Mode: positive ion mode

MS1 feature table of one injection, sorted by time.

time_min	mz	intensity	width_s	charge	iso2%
50.10	1133.740	9.8e3	26	-	-
50.10	1124.796	8.0e3	56	-	-
50.13	585.428	2.6e4	16	1	-
50.13	626.478	2.1e4	23	-	-
50.13	1142.660	1.6e4	85	-	-
50.13	747.468	1.4e4	24	-	-
50.13	117.589	1.3e4	37	-	-
50.13	345.282	1.2e4	11	-	-
50.13	628.171	1.1e4	29	-	-
50.13	562.846	9.3e3	13	-	-
50.13	1122.649	8.8e3	24	-	-
50.16	769.447	1.5e4	24	-	-
50.16	223.538	1.4e4	53	-	-
50.16	470.357	1.4e4	31	-	-
50.16	562.362	8.9e3	52	-	-
50.16	1139.730	7.6e3	29	-	-
50.19	1100.713	1.9e4	33	-	-
50.19	1043.656	1.7e4	29	-	-
50.19	765.553	1.6e4	25	-	-
50.19	1118.644	1.6e4	16	-	-
50.19	1102.616	1.1e4	29	-	-
50.22	785.460	1.7e4	29	-	-
50.25	769.471	1.6e4	25	-	-
50.28	1184.668	2.7e4	35	-	-
50.28	1219.779	2.2e4	31	-	-
50.28	188.021	1.2e4	7	-	-
50.28	585.472	9.6e3	27	-	-
50.28	886.567	9.6e3	9	-	-
50.31	430.371	2.3e4	67	-	-
50.31	189.018	1.7e4	27	-	-
50.31	266.232	1.5e4	91	-	-
50.31	1101.617	1.4e4	60	-	-
50.31	981.972	9.8e3	13	-	-
50.31	363.683	7.5e3	37	-	-
50.34	1101.633	1.1e4	35	-	-
50.34	1061.686	1.1e4	33	-	-
50.38	611.169	8.9e3	15	-	-
50.38	376.052	7.4e3	13	-	-
50.41	981.473	1.2e4	15	-	-
50.41	377.049	1.1e4	20	-	-
50.44	188.016	2.9e4	19	-	-
50.44	309.997	2.7e4	7	-	-
50.44	1083.687	2.3e4	29	-	-
50.44	696.349	1.3e4	13	-	-
50.44	366.289	1.1e4	7	-	-
50.47	1107.675	1.2e4	9	-	-
50.50	235.165	2.7e4	30	-	-
50.50	189.018	1.8e4	18	-	-
50.50	379.044	1.4e4	13	-	-
50.50	1294.372	1.1e4	9	-	-
50.50	378.049	9.1e3	51	-	-
50.53	223.540	1.1e4	40	-	-
50.56	117.589	1.7e4	57	-	-
50.56	304.645	1.0e4	31	-	-
50.56	1121.641	9.8e3	64	-	-
50.59	366.275	2.5e4	31	-	-
50.59	378.018	1.5e4	9	-	-
50.59	1119.658	1.2e4	30	-	-
50.59	537.149	1.0e4	16	-	-
50.62	309.997	2.3e4	13	-	-
50.62	377.032	2.0e4	127	-	-
50.62	1127.689	1.6e4	39	-	-
50.62	735.571	1.4e4	24	-	-
50.62	244.191	9.8e3	18	-	-
50.65	1132.738	1.5e4	56	-	-
50.65	1140.577	1.1e4	38	-	-
50.65	1121.731	9.0e3	35	-	-
50.65	244.186	6.3e3	13	-	-
50.68	1218.776	2.7e4	174	-	-
50.68	363.181	2.1e4	56	-	-
50.68	570.509	1.6e4	11	-	-
50.68	551.351	1.4e4	20	-	-
50.68	1061.685	8.9e3	7	-	-
50.71	378.018	1.7e4	36	-	-
50.71	366.784	1.5e4	33	-	-
50.71	732.611	1.0e4	24	-	-
50.71	1107.675	9.7e3	18	-	-
50.71	366.265	8.4e3	16	-	-
50.75	704.210	1.2e4	13	-	-
50.75	244.189	9.8e3	13	-	-
50.75	1104.704	8.2e3	11	-	-
50.78	366.289	1.4e4	18	-	-
50.78	249.206	1.3e4	7	-	-
50.78	1297.363	1.2e4	42	-	-
50.78	733.504	1.2e4	15	-	-
50.78	1160.736	1.0e4	22	-	-
50.78	1201.768	8.3e3	13	-	-
50.81	380.037	2.6e4	22	-	-
50.81	755.548	1.5e4	35	-	-
50.84	366.773	1.4e4	33	-	-
50.84	1101.768	1.2e4	74	-	-
50.84	1045.850	1.2e4	13	-	-
50.87	1342.842	1.7e4	33	-	-
50.87	1177.698	1.6e4	27	-	-
50.87	363.188	1.2e4	16	-	-
50.90	561.818	2.3e4	166	-	-
50.90	223.540	1.2e4	16	-	-
50.90	1118.764	1.2e4	32	-	-
50.90	851.254	9.2e3	16	-	-
50.93	311.995	1.2e4	46	-	-
